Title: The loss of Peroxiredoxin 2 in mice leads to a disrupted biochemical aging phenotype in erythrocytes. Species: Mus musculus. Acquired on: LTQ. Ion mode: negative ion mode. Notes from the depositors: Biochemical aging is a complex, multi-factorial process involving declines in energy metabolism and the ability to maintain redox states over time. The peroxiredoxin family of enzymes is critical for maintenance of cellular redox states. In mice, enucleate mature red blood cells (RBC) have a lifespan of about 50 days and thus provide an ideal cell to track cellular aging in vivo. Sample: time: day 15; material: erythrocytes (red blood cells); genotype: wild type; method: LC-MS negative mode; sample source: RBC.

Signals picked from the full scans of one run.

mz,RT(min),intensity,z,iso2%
524.5,6.40,3.3e3,-,-
436.5,6.40,3.0e3,-,-
260.4,6.40,2.5e3,-,-
628.9,6.40,2.4e3,-,-
590.7,6.40,2.0e3,-,-
429.1,6.40,1.7e3,-,-
473.1,6.40,1.6e3,-,-
713.8,6.40,1.6e3,-,-
642.3,6.40,1.4e3,-,-
460.9,6.41,4.5e3,-,-
349.3,6.41,2.2e3,-,-
408.6,6.41,2.0e3,-,-
772.5,6.41,1.8e3,-,-
505.7,6.41,1.4e3,-,-
273.4,6.41,3.9e3,-,-
332.6,6.41,2.4e3,-,-
570.7,6.41,1.9e3,-,-
394.5,6.41,1.9e3,-,-
535.5,6.41,1.7e3,-,-
489.0,6.41,1.4e3,-,-
676.8,6.41,1.3e3,-,-
314.3,6.42,3.2e3,-,-
344.9,6.42,2.9e3,-,-
439.7,6.42,2.8e3,-,-
422.6,6.42,2.0e3,-,-
560.0,6.42,1.8e3,-,-
432.0,6.42,1.7e3,-,-
405.0,6.42,1.5e3,-,-
411.1,6.42,1.4e3,-,-
516.6,6.42,1.3e3,-,-
668.2,6.42,1.3e3,-,-
413.6,6.43,2.7e3,-,-
459.6,6.43,2.4e3,-,-
475.7,6.43,2.3e3,-,-
393.1,6.43,2.1e3,-,-
490.3,6.43,1.6e3,-,-
455.4,6.43,1.6e3,-,-
322.7,6.43,1.5e3,-,-
911.9,6.43,1.3e3,-,-
400.5,6.43,5.0e3,-,-
342.9,6.43,2.8e3,-,-
374.5,6.43,1.9e3,-,-
478.8,6.43,1.7e3,-,-
641.3,6.43,1.6e3,-,-
524.0,6.43,1.4e3,-,-
470.0,6.43,1.4e3,-,-
500.1,6.43,1.4e3,-,-
501.0,6.43,1.3e3,-,-
251.3,6.44,5.7e3,-,-
415.8,6.44,3.1e3,-,-
460.4,6.44,2.7e3,-,-
354.8,6.44,2.3e3,-,-
375.0,6.44,1.7e3,-,-
408.3,6.44,1.4e3,-,-
526.9,6.44,1.4e3,-,-
457.0,6.44,1.3e3,-,-
372.2,6.45,4.0e3,-,-
250.4,6.45,3.5e3,-,-
156.2,6.45,2.8e3,-,-
338.6,6.45,2.6e3,-,-
428.3,6.45,2.1e3,-,-
456.2,6.45,1.7e3,-,-
448.3,6.45,1.6e3,-,-
720.3,6.45,1.6e3,-,-
479.5,6.45,1.6e3,-,-
486.0,6.45,1.5e3,-,-
390.5,6.45,1.5e3,-,-
450.5,6.45,1.4e3,-,-
334.5,6.46,4.3e3,1,-
251.8,6.46,3.0e3,-,-
398.4,6.46,3.0e3,-,-
401.3,6.46,2.4e3,-,-
261.0,6.46,2.3e3,-,-
441.8,6.46,2.1e3,-,-
426.8,6.46,2.0e3,-,-
466.8,6.46,2.0e3,-,-
495.6,6.46,1.9e3,-,-
413.9,6.46,1.7e3,-,-
502.7,6.46,1.5e3,-,-
276.1,6.46,1.5e3,-,-
494.8,6.46,1.4e3,-,-
302.7,6.46,1.3e3,-,-
573.7,6.46,1.3e3,-,-
841.6,6.46,1.3e3,-,-
327.0,6.46,3.5e3,-,-
312.4,6.46,3.1e3,-,-
432.5,6.46,1.9e3,-,-
377.9,6.46,1.5e3,-,-
540.4,6.46,1.4e3,-,-
670.6,6.46,1.4e3,-,-
407.6,6.46,1.3e3,-,-
515.4,6.46,1.3e3,-,-
540.7,6.47,2.5e3,-,-
483.5,6.47,1.5e3,-,-
565.6,6.47,1.3e3,-,-
473.8,6.47,1.3e3,-,-
395.0,6.47,1.3e3,-,-
144.3,6.48,7.3e3,-,-
324.5,6.48,1.8e3,-,-
396.3,6.48,1.8e3,-,-
